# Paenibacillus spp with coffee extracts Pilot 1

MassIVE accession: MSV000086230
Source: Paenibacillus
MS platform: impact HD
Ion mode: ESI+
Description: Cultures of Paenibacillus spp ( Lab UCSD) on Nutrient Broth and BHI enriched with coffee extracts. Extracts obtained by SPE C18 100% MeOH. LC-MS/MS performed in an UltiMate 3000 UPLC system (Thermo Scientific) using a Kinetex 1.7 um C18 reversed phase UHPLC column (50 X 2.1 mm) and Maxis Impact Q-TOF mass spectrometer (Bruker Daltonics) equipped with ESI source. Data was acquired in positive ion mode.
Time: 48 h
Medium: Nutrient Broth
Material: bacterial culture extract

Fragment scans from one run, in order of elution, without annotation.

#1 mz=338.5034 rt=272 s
mz = 70.0314, 84.0492, 110.0435, 120.0533, 129.0777, 147.0902, 155.0680, 244.1481, 266.1486, 283.0798, 292.9701, 315.1745, 331.1050, 331.1653
I = 2556, 3245, 10000, 2979, 4878, 2542, 1262, 4521, 1829, 1755, 1666, 2023, 1302, 1537

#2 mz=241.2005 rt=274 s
mz = 70.0305, 81.0393, 95.0555, 97.0733, 98.9461, 107.0574, 110.0443, 116.9587, 120.0533, 134.9715, 135.0904, 139.9770, 147.0937, 152.9835
I = 569, 671, 575, 444, 10000, 569, 1332, 5845, 723, 3120, 484, 848, 518, 1383

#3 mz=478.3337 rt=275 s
mz = 70.0304, 84.0127, 98.0299, 110.0436, 114.0279, 129.0773, 136.0516, 144.0415, 162.0543, 163.0568, 195.0692, 196.1866, 299.2434, 409.1481
I = 579, 1013, 598, 1320, 589, 821, 657, 2296, 10000, 1016, 700, 539, 818, 691

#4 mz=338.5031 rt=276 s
mz = 70.0316, 84.0503, 110.0434, 120.0555, 129.0763, 130.0614, 147.0878, 217.1163, 231.1052, 244.1506, 266.1462, 283.0794, 292.9737, 331.1668
I = 1544, 2242, 10000, 1360, 3064, 1689, 2427, 1252, 1136, 4609, 1229, 1720, 2135, 1659

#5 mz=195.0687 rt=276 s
mz = 83.0291, 107.0323, 108.0400, 109.0118, 110.0434, 123.0165, 135.0662, 136.0750, 138.0414, 139.0454, 151.0992, 154.0511, 193.1497, 195.0688
I = 855, 1349, 486, 406, 2849, 1781, 478, 345, 10000, 377, 1006, 589, 514, 2421

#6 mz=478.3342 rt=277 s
mz = 84.0132, 110.0431, 120.0544, 127.0143, 129.0775, 130.0363, 144.0407, 162.0539, 163.0574, 167.0645, 195.0662, 251.0324, 299.2454, 307.1020
I = 948, 2537, 1351, 1060, 1501, 901, 2419, 10000, 1392, 948, 980, 2015, 1036, 1423

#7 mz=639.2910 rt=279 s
mz = 70.0308, 84.0502, 86.0690, 110.0427, 129.0750, 136.0489, 154.9890, 229.0303, 234.9593, 235.1087, 313.2624, 314.2663, 323.1591, 449.2623
I = 618, 609, 510, 681, 904, 403, 2318, 627, 1074, 465, 10000, 3528, 443, 483

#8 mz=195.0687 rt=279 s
mz = 83.0282, 98.0312, 107.0317, 108.0397, 109.0474, 110.0432, 123.0164, 135.0672, 138.0418, 139.0449, 150.0909, 151.0998, 154.0506, 195.0686
I = 840, 478, 531, 1125, 440, 3169, 1823, 405, 10000, 377, 548, 1085, 382, 2118

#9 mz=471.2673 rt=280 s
mz = 70.0309, 83.0531, 85.0696, 95.0542, 98.9543, 109.0739, 120.0562, 129.0776, 154.9879, 197.1102, 251.0289, 299.2461, 300.2504, 307.1004
I = 271, 259, 396, 363, 657, 333, 344, 466, 1022, 436, 419, 10000, 3076, 291

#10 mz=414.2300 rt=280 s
mz = 70.0321, 84.0486, 110.0428, 119.0585, 120.0565, 129.0778, 133.0402, 135.0557, 293.1646, 311.1775, 329.1887, 396.2182, 397.2204, 414.2298
I = 504, 728, 1033, 1199, 436, 376, 2184, 444, 654, 1322, 3022, 4551, 1445, 10000

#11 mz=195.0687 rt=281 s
mz = 83.0285, 107.0323, 108.0404, 109.0112, 110.0441, 123.0166, 124.0860, 135.0667, 138.0415, 139.0454, 150.0925, 151.1003, 154.0503, 195.0685
I = 1005, 372, 1224, 447, 2793, 1787, 352, 409, 10000, 489, 465, 698, 573, 2639

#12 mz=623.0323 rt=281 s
mz = 289.9310, 331.9444, 351.9517, 393.9632, 413.9705, 415.9659, 455.9824, 457.9770, 475.9892, 477.9851, 540.0035, 541.0070, 558.0143, 623.0319
I = 783, 1368, 783, 2516, 1505, 1498, 1940, 792, 2448, 3788, 10000, 836, 3197, 7810

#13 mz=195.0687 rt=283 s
mz = 83.0286, 98.0312, 107.0323, 108.0396, 109.0115, 110.0434, 123.0168, 135.0668, 138.0418, 139.0428, 151.1005, 154.0496, 193.1499, 195.0684
I = 986, 313, 428, 842, 657, 3047, 1635, 358, 10000, 350, 689, 504, 377, 2627

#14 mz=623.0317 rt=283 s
mz = 289.9311, 331.9440, 351.9504, 353.9474, 393.9627, 413.9706, 415.9657, 455.9819, 475.9893, 477.9857, 540.0035, 541.0059, 558.0142, 623.0311
I = 667, 1244, 756, 591, 2368, 1383, 1342, 2029, 2295, 3645, 10000, 818, 3321, 8420

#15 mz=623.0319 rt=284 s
mz = 289.9301, 331.9445, 351.9517, 393.9639, 413.9710, 415.9666, 455.9833, 457.9778, 475.9894, 477.9852, 540.0039, 541.0073, 558.0143, 623.0317
I = 973, 1294, 962, 2717, 1574, 1319, 2275, 711, 2398, 3589, 10000, 836, 3287, 7010

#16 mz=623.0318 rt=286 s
mz = 289.9303, 331.9438, 351.9514, 393.9635, 413.9708, 415.9669, 455.9833, 457.9791, 475.9891, 477.9855, 540.0038, 541.0042, 558.0150, 623.0317
I = 875, 1483, 904, 2570, 1576, 1432, 2227, 640, 2721, 4161, 10000, 906, 3449, 7167

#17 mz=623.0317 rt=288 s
mz = 289.9313, 331.9433, 351.9514, 393.9635, 413.9705, 415.9668, 455.9830, 457.9781, 475.9894, 477.9851, 540.0043, 541.0060, 558.0144, 623.0309
I = 886, 1257, 1003, 2262, 1681, 1456, 2293, 622, 2232, 3725, 10000, 871, 3209, 6965

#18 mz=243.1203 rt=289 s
mz = 70.0311, 86.0643, 91.0234, 98.9458, 103.0263, 116.9589, 120.0541, 134.9719, 150.0935, 152.9841, 154.0505, 197.0789, 199.1019, 241.1542
I = 844, 518, 501, 10000, 664, 4822, 1255, 3342, 518, 2313, 1559, 428, 737, 1176

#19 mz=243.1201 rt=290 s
mz = 98.9460, 110.0434, 116.9579, 120.0548, 124.0633, 134.9712, 135.0660, 148.0629, 150.0882, 152.9838, 153.0453, 154.0511, 172.0928, 199.1026
I = 10000, 482, 3945, 1569, 416, 3022, 410, 410, 416, 1333, 537, 1019, 676, 464

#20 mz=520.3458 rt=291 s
mz = 84.0130, 96.0159, 98.0307, 126.0291, 127.0324, 138.0305, 139.0337, 144.0420, 145.0455, 168.0438, 186.0565, 187.0606, 204.0687, 205.0707
I = 1750, 298, 398, 8765, 800, 10000, 956, 3164, 249, 2311, 1874, 233, 3782, 604

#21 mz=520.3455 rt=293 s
mz = 84.0133, 98.0309, 126.0289, 127.0334, 138.0304, 139.0338, 144.0416, 168.0442, 169.0463, 186.0566, 204.0680, 205.0696, 315.1764, 345.1845
I = 1080, 358, 9399, 720, 10000, 1276, 2905, 3232, 418, 2000, 4431, 587, 439, 503

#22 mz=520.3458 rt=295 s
mz = 84.0120, 98.0303, 126.0291, 138.0304, 139.0339, 144.0417, 168.0444, 186.0554, 195.0663, 204.0682, 315.1807, 327.1765, 345.1819, 346.1866
I = 1310, 406, 7930, 10000, 832, 2395, 2708, 1790, 453, 3394, 404, 315, 522, 337

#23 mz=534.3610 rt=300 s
mz = 126.0293, 129.0781, 136.0522, 138.0301, 139.0324, 144.0421, 168.0454, 169.0488, 186.0559, 204.0691, 210.2026, 331.2126, 343.2112, 531.2491
I = 3870, 1099, 720, 10000, 1166, 1941, 1801, 940, 1660, 2283, 1282, 940, 848, 934

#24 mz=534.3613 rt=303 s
mz = 84.0130, 98.0294, 110.0443, 126.0292, 138.0304, 139.0331, 144.0415, 168.0442, 169.0470, 186.0571, 204.0684, 205.0722, 531.2556, 532.2579
I = 1956, 717, 802, 7329, 10000, 1421, 4114, 3540, 631, 2150, 5845, 825, 1991, 1038

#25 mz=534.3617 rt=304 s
mz = 84.0137, 96.0141, 98.0312, 126.0293, 127.0319, 138.0308, 139.0344, 144.0419, 168.0444, 169.0472, 186.0564, 204.0686, 205.0691, 531.2572
I = 1594, 435, 385, 9614, 646, 10000, 1000, 2625, 2847, 318, 2230, 4548, 384, 381

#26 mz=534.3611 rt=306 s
mz = 84.0128, 96.0147, 98.0326, 108.9994, 120.0537, 126.0292, 127.0325, 138.0303, 139.0332, 144.0412, 168.0435, 186.0568, 204.0687, 205.0691
I = 1487, 572, 434, 367, 371, 8760, 789, 10000, 775, 2703, 2756, 2031, 3557, 377

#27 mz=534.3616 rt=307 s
mz = 84.0122, 96.0158, 98.0314, 126.0292, 127.0340, 138.0303, 139.0336, 144.0417, 155.0592, 168.0436, 186.0550, 204.0681, 205.0724, 531.2483
I = 1951, 465, 598, 9961, 781, 10000, 931, 3020, 363, 2827, 1893, 5415, 578, 365

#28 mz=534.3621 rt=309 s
mz = 84.0134, 126.0290, 127.0336, 138.0313, 139.0326, 144.0411, 168.0438, 186.0550, 194.1712, 195.0721, 204.0680, 238.2372, 315.1847, 316.2496
I = 1699, 10000, 857, 9292, 1770, 3267, 2983, 1854, 1229, 1046, 5356, 807, 709, 703

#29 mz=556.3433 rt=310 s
mz = 70.0305, 86.0632, 120.0538, 136.0551, 229.1367, 301.1307, 473.3385, 530.2623, 556.3421
I = 595, 731, 627, 323, 543, 356, 1298, 319, 10000

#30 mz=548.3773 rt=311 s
mz = 84.0139, 120.0536, 126.0293, 136.0543, 138.0304, 139.0315, 144.0417, 155.0562, 168.0431, 186.0553, 204.0696, 205.0802, 301.1356, 546.4870
I = 527, 469, 3635, 585, 10000, 1011, 2539, 443, 3330, 2302, 3452, 574, 527, 1528

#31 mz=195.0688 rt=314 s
mz = 69.0128, 83.0285, 98.0308, 109.0103, 110.0434, 123.0167, 138.0416, 139.0434, 154.0512, 195.0690
I = 203, 892, 249, 310, 2479, 1914, 10000, 541, 600, 2130

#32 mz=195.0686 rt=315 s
mz = 69.0110, 70.0314, 81.0129, 83.0292, 98.0308, 109.0121, 110.0435, 111.0294, 123.0172, 138.0414, 139.0454, 154.0509, 195.0683
I = 273, 211, 278, 703, 338, 519, 2483, 200, 1600, 10000, 304, 395, 2737

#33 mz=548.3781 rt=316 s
mz = 84.0128, 126.0291, 127.0323, 138.0304, 139.0349, 144.0419, 145.0446, 168.0439, 186.0556, 187.0595, 204.0682, 205.0721, 303.1793, 546.4847
I = 1338, 9946, 961, 10000, 820, 2834, 345, 3379, 2151, 349, 5742, 867, 538, 494

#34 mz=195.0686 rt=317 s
mz = 69.0110, 83.0285, 98.0313, 109.0115, 110.0437, 111.0283, 123.0163, 138.0417, 139.0433, 154.0485, 195.0685
I = 250, 782, 218, 435, 2659, 240, 1527, 10000, 279, 323, 2554

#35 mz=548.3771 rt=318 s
mz = 84.0132, 98.0303, 126.0288, 127.0323, 138.0306, 139.0339, 144.0411, 145.0468, 168.0439, 186.0567, 204.0693, 205.0709, 303.1783, 546.4895
I = 1580, 485, 8833, 851, 10000, 791, 2140, 485, 3174, 2014, 4597, 789, 1503, 869

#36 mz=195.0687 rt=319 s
mz = 69.0106, 83.0292, 97.0100, 98.0304, 109.0114, 110.0431, 123.0168, 124.0860, 138.0417, 139.0446, 154.0505, 195.0688
I = 302, 806, 209, 413, 467, 2544, 1190, 314, 10000, 276, 434, 2327

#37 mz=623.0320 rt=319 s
mz = 289.9324, 331.9432, 351.9508, 393.9641, 413.9709, 415.9667, 455.9821, 457.9799, 475.9897, 477.9854, 540.0042, 541.0075, 558.0147, 623.0312
I = 828, 1164, 1012, 2209, 1606, 1264, 1874, 621, 2368, 3678, 10000, 853, 3053, 7099

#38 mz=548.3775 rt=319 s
mz = 84.0130, 96.9996, 126.0289, 127.0323, 138.0304, 139.0341, 144.0430, 168.0442, 169.0479, 186.0566, 204.0689, 303.1791, 528.4741, 546.4862
I = 1377, 667, 9800, 821, 10000, 1020, 2705, 2646, 498, 2856, 6836, 2284, 491, 1384

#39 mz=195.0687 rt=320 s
mz = 70.0319, 83.0290, 98.0316, 109.0116, 110.0432, 123.0165, 138.0416, 139.0416, 154.0508, 195.0682
I = 245, 564, 447, 509, 2659, 1290, 10000, 204, 282, 2607

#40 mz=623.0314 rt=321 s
mz = 289.9317, 331.9433, 351.9513, 393.9633, 413.9709, 415.9664, 455.9826, 457.9790, 475.9896, 477.9854, 540.0038, 541.0077, 558.0145, 623.0317
I = 721, 1312, 930, 2636, 1614, 1519, 2203, 878, 2462, 4254, 10000, 1097, 3263, 7186

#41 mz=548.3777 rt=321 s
mz = 84.0141, 97.0006, 126.0293, 127.0312, 138.0306, 139.0323, 144.0426, 168.0441, 186.0578, 204.0687, 205.0695, 303.1783, 304.1790, 546.4880
I = 1354, 660, 10000, 1127, 8003, 674, 1904, 2234, 1283, 5142, 920, 4541, 1127, 4326

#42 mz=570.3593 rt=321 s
mz = 86.0656, 195.0671, 226.0503, 301.1343, 303.1767, 304.1843, 359.1920, 568.5623, 570.3591
I = 322, 511, 591, 339, 1151, 357, 331, 326, 10000

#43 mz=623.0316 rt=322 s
mz = 289.9318, 331.9433, 351.9511, 393.9636, 413.9703, 415.9664, 455.9825, 457.9794, 475.9901, 477.9846, 540.0031, 541.0066, 558.0153, 623.0314
I = 787, 1418, 1015, 2227, 1511, 1450, 1886, 725, 2357, 3889, 10000, 814, 3212, 6888

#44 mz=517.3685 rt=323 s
mz = 128.9269, 303.1762, 304.1817, 418.3103, 517.3668
I = 434, 1630, 309, 262, 10000

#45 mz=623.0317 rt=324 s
mz = 289.9313, 331.9435, 351.9520, 393.9638, 413.9694, 415.9672, 455.9826, 457.9783, 475.9899, 477.9849, 540.0034, 541.0055, 558.0143, 623.0317
I = 862, 1338, 927, 2969, 1743, 1457, 2354, 861, 2275, 3813, 10000, 863, 3190, 7157

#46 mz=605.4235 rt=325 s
mz = 120.0563, 129.0748, 195.0705, 244.1186, 303.1840, 605.4219
I = 277, 290, 320, 263, 403, 10000

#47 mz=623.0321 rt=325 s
mz = 289.9308, 331.9437, 351.9501, 393.9632, 413.9707, 415.9654, 455.9824, 457.9786, 475.9884, 477.9854, 540.0041, 541.0068, 558.0144, 623.0318
I = 751, 1477, 953, 2729, 1560, 1462, 2399, 659, 2540, 3901, 10000, 967, 3362, 6689

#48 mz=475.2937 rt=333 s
mz = 104.9629, 172.9585, 186.9801, 251.0326, 252.0356, 269.0418, 307.0982, 308.1045, 317.1981, 325.1174, 363.1616, 364.1631, 365.1764, 473.3396
I = 302, 313, 306, 10000, 1967, 702, 9326, 1903, 627, 434, 7280, 1030, 472, 396

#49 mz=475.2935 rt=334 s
mz = 104.9633, 147.0940, 174.9964, 251.0321, 252.0345, 269.0409, 307.0985, 308.1005, 317.1939, 363.1633, 364.1694, 381.1743, 419.2281, 433.1776
I = 311, 418, 452, 10000, 2013, 454, 9185, 1936, 656, 6606, 1801, 320, 460, 308

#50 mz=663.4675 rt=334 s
mz = 129.0753, 136.0354, 138.0399, 195.0682, 317.1976, 318.1989, 442.1926, 495.2779, 519.2592, 520.2661, 663.4653
I = 141, 584, 170, 353, 1105, 241, 143, 131, 526, 326, 10000

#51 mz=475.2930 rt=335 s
mz = 147.0938, 251.0320, 252.0345, 269.0425, 307.0985, 308.1016, 309.1039, 317.1957, 325.1089, 363.1636, 364.1667, 419.2331
I = 239, 10000, 1888, 387, 8896, 2144, 219, 270, 371, 6094, 1729, 224

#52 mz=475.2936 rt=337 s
mz = 147.0925, 251.0321, 252.0365, 253.0381, 269.0458, 307.0982, 308.1019, 325.1111, 363.1620, 364.1650, 419.2304
I = 269, 10000, 1631, 228, 411, 8369, 1973, 245, 4858, 1153, 255

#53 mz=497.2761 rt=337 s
mz = 104.9638, 176.0450, 186.9751, 195.0673, 385.1476, 441.2110, 442.2159, 497.2748
I = 467, 473, 676, 412, 504, 4404, 1511, 10000

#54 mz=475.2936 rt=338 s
mz = 104.9636, 147.0914, 172.9608, 174.9949, 251.0320, 252.0350, 269.0418, 307.0982, 308.1039, 325.1073, 363.1628, 364.1658, 365.1740, 419.2286
I = 399, 239, 273, 222, 10000, 1226, 417, 7715, 1219, 237, 6216, 1398, 259, 383

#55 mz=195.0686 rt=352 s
mz = 70.0318, 83.0282, 98.0307, 109.0108, 110.0432, 111.0254, 123.0165, 124.0856, 138.0415, 195.0682
I = 280, 684, 267, 412, 2234, 328, 1588, 428, 10000, 2847

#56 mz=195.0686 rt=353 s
mz = 69.0112, 70.0312, 81.0151, 83.0284, 98.0292, 108.0277, 109.0120, 110.0440, 123.0178, 124.0841, 138.0414, 139.0448, 154.0499, 195.0686
I = 284, 305, 214, 332, 325, 309, 686, 2426, 1415, 327, 10000, 320, 239, 2191

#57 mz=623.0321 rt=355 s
mz = 289.9312, 331.9442, 351.9511, 353.9459, 393.9640, 413.9716, 415.9673, 455.9825, 475.9896, 477.9855, 540.0029, 541.0081, 558.0147, 623.0318
I = 688, 1450, 832, 591, 2287, 1711, 1469, 1814, 2287, 3724, 10000, 949, 3448, 7077

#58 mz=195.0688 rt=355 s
mz = 72.0480, 83.0279, 98.0287, 109.0121, 110.0436, 123.0169, 138.0416, 139.0424, 154.0518, 195.0678
I = 292, 396, 391, 736, 2688, 1536, 10000, 276, 319, 1987

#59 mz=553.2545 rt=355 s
mz = 282.2707, 332.2177, 419.1770, 420.1847, 550.6244, 553.2537
I = 247, 217, 864, 308, 734, 10000

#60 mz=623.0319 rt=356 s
mz = 289.9308, 331.9438, 351.9489, 393.9642, 413.9713, 415.9661, 455.9829, 457.9793, 475.9894, 477.9860, 540.0038, 541.0041, 558.0146, 623.0314
I = 921, 1205, 1015, 2530, 1626, 1385, 2203, 658, 2188, 3572, 10000, 783, 3093, 6843

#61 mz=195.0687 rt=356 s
mz = 70.0312, 83.0281, 98.0303, 109.0108, 110.0436, 123.0161, 124.0871, 138.0417, 139.0461, 154.0461, 169.1142, 195.0692
I = 316, 659, 535, 472, 2382, 1414, 316, 10000, 305, 456, 296, 2272

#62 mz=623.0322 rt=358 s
mz = 289.9306, 331.9431, 351.9511, 393.9640, 413.9703, 415.9655, 455.9829, 457.9793, 475.9889, 477.9852, 540.0036, 541.0084, 558.0145, 623.0317
I = 792, 1769, 1011, 2810, 1660, 1562, 2171, 893, 2376, 3649, 10000, 891, 3582, 6460

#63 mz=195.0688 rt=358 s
mz = 83.0301, 98.0297, 109.0144, 110.0437, 123.0168, 124.0874, 138.0415, 139.0448, 154.0520, 195.0685
I = 658, 591, 290, 2100, 1617, 206, 10000, 509, 561, 2732

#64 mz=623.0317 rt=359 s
mz = 289.9320, 331.9436, 351.9509, 393.9652, 413.9691, 415.9658, 455.9818, 457.9804, 475.9897, 477.9852, 540.0038, 541.0057, 558.0151, 623.0319
I = 807, 1649, 1073, 2484, 1908, 1669, 2404, 682, 2525, 4124, 10000, 976, 3481, 6888

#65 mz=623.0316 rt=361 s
mz = 289.9308, 331.9443, 351.9519, 393.9637, 413.9717, 415.9666, 455.9823, 457.9783, 475.9882, 477.9847, 540.0038, 541.0048, 558.0158, 623.0323
I = 888, 1381, 1280, 2489, 1643, 1626, 2184, 745, 2311, 3788, 10000, 873, 3032, 6936

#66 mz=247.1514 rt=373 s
mz = 103.0281, 107.0329, 120.0549, 124.0612, 125.0646, 148.0636, 165.0905, 184.8706, 189.0965
I = 417, 1375, 503, 10000, 939, 2952, 779, 638, 423

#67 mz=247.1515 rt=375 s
mz = 107.0325, 120.0565, 124.0613, 125.0641, 148.0628, 154.0499
I = 1432, 484, 10000, 822, 2246, 881

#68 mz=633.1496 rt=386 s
mz = 184.8697, 200.9310, 214.9526, 228.9673, 299.0464, 329.2342, 357.0637, 359.0550, 631.4389, 631.4767, 633.1516
I = 738, 387, 410, 967, 486, 1218, 697, 469, 451, 767, 10000

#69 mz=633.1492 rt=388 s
mz = 104.9648, 184.8666, 223.0479, 299.0469, 301.0441, 329.2326, 330.2339, 355.0636, 356.0635, 357.0553, 361.0223, 631.3270, 631.4845, 633.1473
I = 590, 1120, 745, 664, 684, 10000, 2468, 839, 812, 1401, 651, 711, 879, 8301

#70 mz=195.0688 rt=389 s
mz = 83.0287, 98.0289, 109.0118, 110.0435, 123.0162, 124.0172, 124.0864, 138.0420, 139.0414, 154.0519, 195.0685
I = 854, 459, 421, 1627, 1989, 311, 239, 10000, 578, 550, 2852

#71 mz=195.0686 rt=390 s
mz = 69.0116, 70.0315, 83.0294, 98.0292, 109.0116, 110.0438, 111.0293, 123.0167, 124.0864, 138.0418, 140.0441, 154.0501, 195.0679
I = 211, 226, 607, 258, 547, 2554, 390, 1425, 223, 10000, 223, 321, 3286

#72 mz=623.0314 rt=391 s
mz = 289.9312, 331.9438, 351.9520, 393.9634, 413.9711, 415.9666, 455.9818, 475.9890, 477.9855, 540.0035, 558.0157, 620.4120, 620.9135, 623.0314
I = 910, 1374, 1034, 2386, 1608, 1663, 2218, 2256, 3727, 10000, 3710, 2065, 1125, 7657

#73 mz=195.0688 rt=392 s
mz = 69.0099, 81.0139, 83.0292, 98.0303, 109.0114, 110.0440, 123.0164, 138.0417, 139.0469, 154.0538, 195.0677
I = 210, 225, 354, 327, 385, 2256, 1678, 10000, 267, 207, 2698

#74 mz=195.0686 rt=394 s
mz = 69.0111, 70.0313, 83.0293, 98.0307, 109.0114, 110.0433, 111.0278, 123.0157, 124.0841, 138.0418, 139.0458, 154.0514, 195.0684
I = 284, 486, 728, 704, 773, 2316, 329, 1661, 274, 10000, 243, 530, 2146

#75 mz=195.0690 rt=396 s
mz = 70.0328, 83.0312, 109.0125, 110.0432, 123.0166, 138.0424, 139.0470, 195.0684
I = 385, 277, 471, 3875, 1219, 10000, 468, 3799

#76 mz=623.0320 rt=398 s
mz = 289.9301, 331.9415, 351.9530, 393.9646, 413.9719, 415.9673, 455.9816, 457.9760, 475.9886, 477.9842, 540.0040, 541.0065, 558.0143, 623.0314
I = 687, 1495, 934, 2157, 1651, 1553, 2107, 651, 2685, 3358, 10000, 1082, 3142, 8662

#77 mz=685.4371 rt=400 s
mz = 64.9433, 214.9516, 228.9662, 519.2553, 683.4235, 685.4364
I = 115, 208, 186, 133, 117, 10000

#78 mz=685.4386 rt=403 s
mz = 64.9449, 184.8709, 214.9465, 240.9516, 266.8811, 350.9346, 434.8054, 519.2595, 520.2637, 685.4362
I = 139, 206, 122, 120, 206, 165, 132, 388, 147, 10000

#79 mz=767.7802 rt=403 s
mz = 214.9493, 313.1855, 380.2361, 438.2830, 454.9640, 493.3259, 496.3304, 496.8357, 612.4018, 670.9537, 685.4326, 753.7641, 765.5242, 767.7802
I = 695, 744, 489, 637, 452, 452, 461, 465, 440, 535, 748, 506, 506, 10000

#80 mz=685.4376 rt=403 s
mz = 104.9628, 172.9590, 184.8696, 214.9557, 240.9594, 266.8781, 421.1289, 519.2583, 615.5807, 683.4363, 685.4370
I = 187, 103, 136, 172, 135, 109, 142, 290, 154, 144, 10000

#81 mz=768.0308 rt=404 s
mz = 240.9507, 496.3272, 525.3517, 554.3674, 612.9230, 685.4406, 699.4793, 728.5103, 753.0204, 753.2747, 753.5178, 753.7730, 765.4420, 768.0308
I = 540, 856, 722, 650, 727, 1186, 847, 1019, 660, 622, 1067, 559, 684, 10000

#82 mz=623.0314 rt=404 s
mz = 287.9329, 289.9337, 331.9468, 353.9471, 393.9644, 413.9722, 415.9673, 455.9851, 475.9891, 477.9857, 540.0037, 541.0047, 558.0151, 623.0319
I = 653, 656, 1453, 599, 2685, 2064, 1201, 2040, 2511, 3391, 10000, 1210, 3333, 7596

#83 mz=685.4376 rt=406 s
mz = 104.9630, 184.8690, 214.9491, 254.9700, 371.1602, 421.1260, 497.2751, 519.2539, 683.4236, 685.4355
I = 173, 299, 127, 105, 102, 146, 123, 289, 175, 10000

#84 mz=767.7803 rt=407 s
mz = 198.9552, 228.9671, 438.2860, 467.3018, 496.3225, 612.4053, 612.9142, 641.4312, 685.4348, 686.4357, 753.2606, 764.7666, 765.0266, 767.7789
I = 600, 440, 374, 410, 398, 412, 346, 359, 641, 454, 357, 327, 354, 10000

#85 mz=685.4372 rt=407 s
mz = 184.8671, 186.9763, 214.9476, 519.2572, 520.2784, 685.4354
I = 135, 96, 140, 373, 169, 10000

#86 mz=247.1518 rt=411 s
mz = 107.0327, 120.0515, 124.0607, 125.0624, 148.0629, 165.0929
I = 1449, 275, 10000, 367, 2289, 1106

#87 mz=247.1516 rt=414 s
mz = 83.0296, 107.0319, 124.0611, 125.0642, 148.0638, 165.0916, 184.8719
I = 560, 1288, 10000, 535, 2141, 822, 359

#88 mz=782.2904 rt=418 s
mz = 473.9735, 767.5294, 767.7812, 768.0312, 768.2808, 768.5329, 768.7789, 778.5311, 778.7853, 779.0369, 779.2828, 779.5346, 779.7878, 782.2875
I = 921, 4866, 6997, 8071, 3652, 2035, 921, 1322, 4326, 3459, 2411, 1931, 817, 10000

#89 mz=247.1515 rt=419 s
mz = 83.0295, 107.0326, 108.0347, 124.0606, 125.0597, 148.0637, 165.0904, 184.8700
I = 532, 1020, 319, 10000, 479, 2659, 483, 633

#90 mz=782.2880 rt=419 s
mz = 767.5314, 767.7794, 768.0294, 768.2787, 768.5331, 768.7870, 778.5367, 778.7880, 779.0375, 779.2887, 779.5397, 779.7914, 780.0366, 782.2902
I = 5513, 7319, 9102, 5684, 2429, 1272, 2595, 5146, 5078, 3057, 3057, 1925, 913, 10000

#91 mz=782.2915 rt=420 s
mz = 767.5262, 767.7808, 768.0286, 768.2799, 768.5287, 768.7742, 778.5419, 778.7841, 779.0353, 779.2856, 779.5386, 779.7885, 779.9084, 782.2868
I = 5166, 7593, 7124, 4766, 2544, 685, 1353, 3469, 5176, 3347, 1938, 720, 816, 10000
